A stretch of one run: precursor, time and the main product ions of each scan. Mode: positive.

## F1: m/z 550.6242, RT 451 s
strong (>30%): 550.625
medium (5-30%): 71.101 87.957 90.960 134.989 151.114 158.947 184.892 210.039 218.913 221.133 242.838 254.226 282.337 285.283 317.139 326.683 345.132 361.191 464.507 491.408 492.563 499.861 508.543 509.542 510.553 548.380 548.606

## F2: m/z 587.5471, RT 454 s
strong (>30%): 587.547
medium (5-30%): 89.060 109.964 111.076 159.954 182.881 216.915 226.948 270.275 271.277 273.130 281.285 298.305 299.313 308.284 310.311 333.179 338.963 363.162 394.362 411.258 436.230 439.466 451.367 473.398 483.316 553.948 585.527

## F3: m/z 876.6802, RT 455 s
strong (>30%): 184.062
medium (5-30%): 99.061 124.978 185.065 197.067 206.127 216.101 226.937 262.135 270.966 355.056 379.819 451.374 468.713 475.941 512.819 516.965 520.723 522.580 559.507 577.723 673.674 815.572 817.622 839.400 839.595 872.621 876.677

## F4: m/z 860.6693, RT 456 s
strong (>30%): 133.073 184.062
medium (5-30%): 134.986 162.038 176.053 184.881 185.066 226.947 265.172 278.011 278.870 282.146 327.201 327.319 361.269 385.264 394.287 469.092 501.400 522.607 523.591 566.885 573.749 603.537 666.484 737.542 802.584 857.646

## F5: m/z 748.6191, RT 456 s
strong (>30%): 184.062 709.380 710.387
medium (5-30%): 54.024 95.073 119.067 124.071 129.047 146.966 157.086 185.064 203.170 243.278 253.862 265.182 269.218 337.095 361.266 410.467 533.466 547.250 548.916 577.505 708.536 709.454 711.389 712.369 748.624

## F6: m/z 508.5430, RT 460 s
strong (>30%): 508.544
medium (5-30%): 112.095 119.990 144.088 156.934 168.032 175.023 181.039 184.877 192.991 226.208 242.837 244.836 256.257 257.262 271.313 272.319 282.279 283.309 284.289 320.147 432.270 447.091 471.747 490.460 504.761 506.532
weak (<5%): 506.661

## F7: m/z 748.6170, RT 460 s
strong (>30%): 184.062 361.269 709.380
medium (5-30%): 103.995 109.083 117.081 119.071 124.986 137.117 177.103 184.088 185.061 203.116 269.221 291.960 352.274 359.249 362.270 380.976 389.299 411.472 484.272 528.792 563.533 605.547 710.383 711.378 712.375

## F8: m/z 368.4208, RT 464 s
strong (>30%): 368.416
medium (5-30%): 95.123 110.089 119.069 146.992 147.106 164.918 187.899 199.160 210.042 238.087 297.160 298.158 324.312 324.348

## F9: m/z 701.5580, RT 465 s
strong (>30%): 184.063
medium (5-30%): 77.068 135.039 185.065 186.081 208.877 226.945 253.941 260.942 265.243 266.839 280.879 284.244 288.834 288.952 297.921 311.128 312.251 337.274 339.293 358.920 363.299 364.259 365.252 377.291 403.354 427.986 481.076

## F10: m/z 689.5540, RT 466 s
strong (>30%): 184.061
medium (5-30%): 86.080 93.979 104.084 124.981 186.067 192.147 264.263 269.900 288.918 295.849 298.368 309.034 315.117 333.248 337.103 346.784 351.014 356.995 369.845 378.300 379.000 393.873 394.812 427.838 449.802 561.520 619.530

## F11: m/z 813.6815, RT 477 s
strong (>30%): 184.062
medium (5-30%): 86.080 124.984 138.038 140.981 162.061 167.029 186.064 196.088 208.012 264.257 264.279 284.287 324.842 366.134 380.824 447.280 482.712 555.740 587.645 622.744 624.243 647.663 692.733 708.339 727.701 731.798 793.642

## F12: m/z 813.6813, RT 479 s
strong (>30%): 184.061
medium (5-30%): 52.929 80.917 102.041 104.897 124.983 168.053 173.144 175.022 184.085 185.066 221.932 264.265 268.119 269.968 303.942 366.138 391.316 392.745 476.109 516.869 607.549 619.771 671.726 674.650 678.705 694.723 705.294

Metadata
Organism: Homo sapiens
Instrument: maXis
Material: mouth rinse
Method: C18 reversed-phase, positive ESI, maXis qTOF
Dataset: Cross Sectional CF Sputum Samples
MassIVE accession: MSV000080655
